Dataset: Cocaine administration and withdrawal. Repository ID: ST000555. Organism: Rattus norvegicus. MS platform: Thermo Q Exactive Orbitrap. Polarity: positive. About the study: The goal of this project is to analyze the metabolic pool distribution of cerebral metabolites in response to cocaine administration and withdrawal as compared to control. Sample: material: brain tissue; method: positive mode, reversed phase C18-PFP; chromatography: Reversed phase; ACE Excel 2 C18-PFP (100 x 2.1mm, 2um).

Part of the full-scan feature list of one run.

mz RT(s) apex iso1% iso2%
485.4 103 4.1e4 44 11
192.2 103 3.2e4 - -
83.0 103 2.8e4 - -
525.2 103 2.9e4 - -
269.1 103 2.7e4 - -
384.9 104 3.0e4 - -
292.2 104 3.0e4 - -
519.8 104 2.9e4 - -
130.2 104 3.0e4 - -
520.4 104 2.8e4 - -
283.0 105 1.2e5 21 -
216.1 105 9.1e4 - -
249.1 105 9.0e4 - -
301.0 105 8.6e4 - -
346.1 105 6.0e4 - -
305.7 105 4.8e4 - -
265.9 105 3.0e4 - -
282.3 105 2.8e4 - -
305.4 105 3.1e4 - -
250.1 106 9.6e4 - -
195.1 106 9.5e4 - -
220.1 106 6.1e4 - -
228.2 106 3.6e4 - -
201.0 106 7.3e4 - -
184.1 106 4.5e4 - -
202.0 106 4.3e4 - -
357.9 106 3.7e4 28 -
200.1 106 3.0e4 - -
97.9 106 5.2e4 - -
458.0 107 4.3e4 - -
237.1 107 2.9e4 - -
187.1 107 4.3e4 - -
222.1 107 3.3e4 - -
333.2 108 3.3e4 - -
251.2 109 1.1e5 21 -
185.2 109 8.2e4 - -
385.0 109 6.4e4 23 -
279.1 109 3.5e4 - -
239.1 109 1.2e5 20 -
161.1 109 3.6e4 - -
204.2 109 3.5e4 - -
218.1 109 7.0e4 - -
374.0 109 2.9e4 32 -
346.1 110 9.1e4 - -
341.9 110 6.2e4 - -
128.3 110 6.2e4 - -
532.8 110 5.1e4 - -
234.0 110 5.0e4 - -
452.2 110 4.2e4 35 -
82.9 110 3.9e4 - -
288.0 110 3.8e4 - -
587.3 110 3.4e4 14 -
287.0 110 3.0e4 - -
172.3 110 1.1e5 - -
144.3 110 7.2e4 - -
345.0 110 6.9e4 - -
235.1 110 3.0e4 - -
243.4 111 6.9e4 - -
302.2 111 3.5e4 - -
524.3 111 3.0e4 - -
336.0 111 2.8e4 - -
225.9 111 8.5e4 - -
336.8 111 6.7e4 - -
227.0 111 5.3e4 - -
279.0 111 4.8e4 - -
296.9 111 4.5e4 - -
310.1 111 3.9e4 - -
246.3 111 3.6e4 - -
381.7 111 2.8e4 - -
415.9 111 7.6e4 - -
362.1 111 5.1e4 - -
257.7 111 4.3e4 - -
713.8 111 3.6e4 - -
264.9 111 3.4e4 - -
353.0 111 2.7e4 - -
334.0 112 5.8e4 - -
264.5 112 4.7e4 - -
251.2 112 4.3e4 - -
300.0 112 2.8e4 - -
277.1 112 8.5e4 29 -
441.8 112 7.5e4 26 -
203.1 113 7.8e4 - -
224.1 113 4.3e4 - -
404.2 113 7.4e4 39 23
148.1 113 3.7e4 - -
110.2 113 3.1e4 - -
250.3 113 2.6e4 - -
221.2 114 4.9e4 - -
436.2 114 3.7e4 - -
160.1 114 3.2e4 - -
479.0 114 7.9e4 - -
606.9 114 6.0e4 40 -
364.6 114 4.6e4 - -
490.1 114 4.1e4 42 28
398.1 114 3.8e4 36 28
428.7 115 9.6e4 23 -
418.1 115 8.5e4 25 -
352.1 115 7.7e4 - -
478.8 115 5.9e4 - -
638.0 115 3.1e4 20 -
257.0 115 9.8e4 - -
384.9 115 7.2e4 26 12
462.6 115 5.3e4 - -
428.4 115 4.6e4 - -
429.3 115 3.5e4 - -
551.0 116 8.9e4 28 -
209.9 116 7.6e4 - -
385.5 116 2.7e4 33 -
514.1 116 5.8e4 - -
189.1 117 1.1e5 - -
343.1 117 8.5e4 24 -
223.2 117 6.0e4 - -
536.2 117 5.5e4 34 -
382.2 117 3.8e4 39 -
216.2 117 3.8e4 - -
513.9 117 2.9e4 - -
212.1 117 1.2e5 - -
195.1 117 9.2e4 - -
219.1 117 4.7e4 - -
298.1 117 4.3e4 - -
226.1 117 4.1e4 - -
246.2 117 3.7e4 - -
234.0 117 3.5e4 - -
150.1 118 9.7e4 - -
434.4 118 9.3e4 - -
290.1 118 5.0e4 - -
231.1 118 3.2e4 - -
526.5 118 3.0e4 - -
176.1 118 2.9e4 - -
165.0 118 3.4e4 - -
435.0 118 3.1e4 - -
249.2 119 9.7e4 - -
252.2 119 3.2e4 - -
260.1 119 3.1e4 - -
594.0 120 1.1e5 29 12
319.2 120 4.0e4 - -
461.0 120 1.0e5 25 27
601.6 120 9.7e4 - -
602.6 120 9.0e4 56 20
281.0 120 8.0e4 20 -
492.2 120 6.9e4 33 -
242.2 120 5.7e4 - -
319.0 120 5.2e4 - -
437.4 120 3.1e4 - -
477.2 120 2.6e4 - -
238.2 120 3.1e4 - -
630.6 121 8.5e4 - -
382.1 121 6.8e4 - -
576.8 121 6.4e4 - -
184.2 121 4.5e4 - -
520.0 121 7.5e4 35 -
740.8 121 6.7e4 30 -
378.8 121 5.4e4 - -
203.1 121 4.5e4 - -
409.6 121 3.4e4 - -
749.1 121 3.0e4 - -
740.0 121 3.0e4 - -
419.1 122 7.0e4 - -
578.2 122 6.5e4 - -
749.8 122 4.3e4 - -
545.8 122 4.2e4 53 20
631.2 122 4.1e4 - -
380.2 122 4.0e4 - -
381.3 122 3.5e4 - -
769.0 122 2.7e4 38 -
95.5 122 8.7e4 - -
257.1 122 6.5e4 - -
546.0 122 6.5e4 34 13
579.0 122 5.9e4 14 -
698.9 122 4.7e4 - -
590.1 122 3.0e4 - -
232.1 123 7.3e4 - -
201.0 123 5.8e4 - -
428.0 123 5.1e4 - -
665.8 123 4.6e4 - -
629.1 123 4.5e4 - -
233.2 123 3.9e4 - -
511.1 123 3.4e4 - -
231.2 123 3.0e4 - -
403.0 123 2.9e4 - -
315.2 123 2.8e4 - -
213.0 123 4.8e4 - -
263.9 123 4.8e4 - -
598.6 123 3.7e4 - -
315.0 123 3.0e4 - -
210.1 124 1.1e5 - -
212.1 124 1.0e5 - -
229.1 124 7.1e4 - -
597.9 124 5.0e4 - -
293.3 124 3.0e4 - -
509.0 124 2.9e4 - -
351.3 124 2.7e4 - -
230.0 124 2.6e4 - -
550.9 124 5.7e4 34 -
457.8 124 4.5e4 - -
261.1 124 4.4e4 - -
329.4 124 2.9e4 - -
429.1 124 2.7e4 - -
657.5 124 5.1e4 - -
152.2 125 5.9e4 - -
